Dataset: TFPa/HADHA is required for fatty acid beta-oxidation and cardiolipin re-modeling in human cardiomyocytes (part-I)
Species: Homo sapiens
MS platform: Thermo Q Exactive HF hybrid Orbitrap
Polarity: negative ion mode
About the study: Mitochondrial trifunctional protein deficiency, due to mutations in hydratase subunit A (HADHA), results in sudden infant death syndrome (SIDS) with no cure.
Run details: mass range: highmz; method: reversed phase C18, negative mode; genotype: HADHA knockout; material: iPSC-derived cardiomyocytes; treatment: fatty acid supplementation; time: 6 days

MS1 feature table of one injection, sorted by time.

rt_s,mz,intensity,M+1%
349,1559.106,2.0e4,146
350,1344.081,5.4e4,101
350,1541.166,4.5e4,-
350,1460.107,4.2e4,86
350,1832.293,1.8e4,83
350,1911.260,1.7e4,134
350,1562.123,5.6e4,96
350,1252.885,2.8e4,-
350,1401.863,1.9e4,-
350,1240.056,6.6e4,83
350,1347.068,5.0e4,116
350,1433.078,4.5e4,55
350,1282.068,3.3e4,87
350,1939.299,3.1e4,109
350,1462.153,2.2e4,78
350,1597.228,2.0e4,119
350,1556.061,2.0e4,135
350,1419.109,1.9e4,-
351,1440.081,7.3e4,90
351,1453.256,2.8e4,-
351,1882.308,1.9e4,100
351,1290.071,1.4e5,87
351,1452.869,3.8e4,-
351,1509.111,3.5e4,128
351,1573.171,2.9e4,64
351,1279.996,2.1e4,-
351,1453.298,4.0e4,-
351,1485.108,2.3e4,-
351,1380.070,2.1e4,-
351,1266.073,1.8e4,-
351,1278.824,1.8e4,-
352,1332.089,3.0e4,85
352,1536.127,2.0e4,-
352,1593.131,2.4e4,-
352,1607.079,2.1e4,-
352,1336.860,2.0e4,-
352,1524.175,1.2e5,130
352,1502.322,6.3e4,100
352,1250.867,5.0e4,64
352,1475.165,4.0e4,54
352,1541.109,3.9e4,-
352,1274.886,3.5e4,105
352,1550.193,3.4e4,132
352,1316.086,2.8e4,101
352,1468.099,2.3e4,-
352,1244.813,2.0e4,-
352,1290.822,2.0e4,-
352,1447.103,2.0e4,-
352,1436.980,1.8e4,-
352,1501.868,7.3e4,-
352,1469.127,5.8e4,-
352,1363.947,4.8e4,84
352,1572.160,3.5e4,-
352,1379.990,2.6e4,-
352,1335.098,2.1e4,-
353,1579.976,2.1e4,-
353,1279.827,1.9e4,99
353,1498.113,1.2e5,-
353,1553.102,3.8e4,-
353,1260.816,1.8e4,-
353,1322.910,1.8e4,-
353,1600.061,4.3e4,135
353,1517.112,1.0e5,-
353,1249.862,5.9e4,-
353,1466.094,3.2e4,98
353,1668.224,3.0e4,114
353,1606.078,2.7e4,-
354,1321.832,3.0e4,61
354,1508.115,7.5e4,-
354,1615.188,4.5e4,-
354,1423.099,2.1e4,92
354,1626.074,1.8e4,105
354,1527.089,1.2e5,-
354,1516.107,1.0e5,-
354,1459.163,9.2e4,97
354,1580.152,4.1e4,84
354,1493.110,4.0e4,-
354,1382.861,2.1e4,-
354,1446.126,2.0e4,-
354,1695.240,1.9e4,52
355,1301.088,5.5e4,-
355,1584.078,1.9e4,84
355,1644.148,2.5e4,100
355,1561.210,5.1e4,-
355,1415.892,4.2e4,41
355,1575.149,2.0e4,-
355,1566.166,5.2e4,-
355,1568.093,5.2e4,109
355,1614.185,5.0e4,-
355,1373.082,3.4e4,113
355,1216.777,3.0e4,-
355,1602.292,2.5e4,109
355,1582.171,2.2e4,-
355,1642.258,1.9e4,-
355,1572.136,9.8e4,99
356,1431.094,1.3e5,47
356,1413.884,1.1e5,88
356,1527.186,1.0e5,-
356,1462.181,9.6e4,37
356,1576.276,7.6e4,-
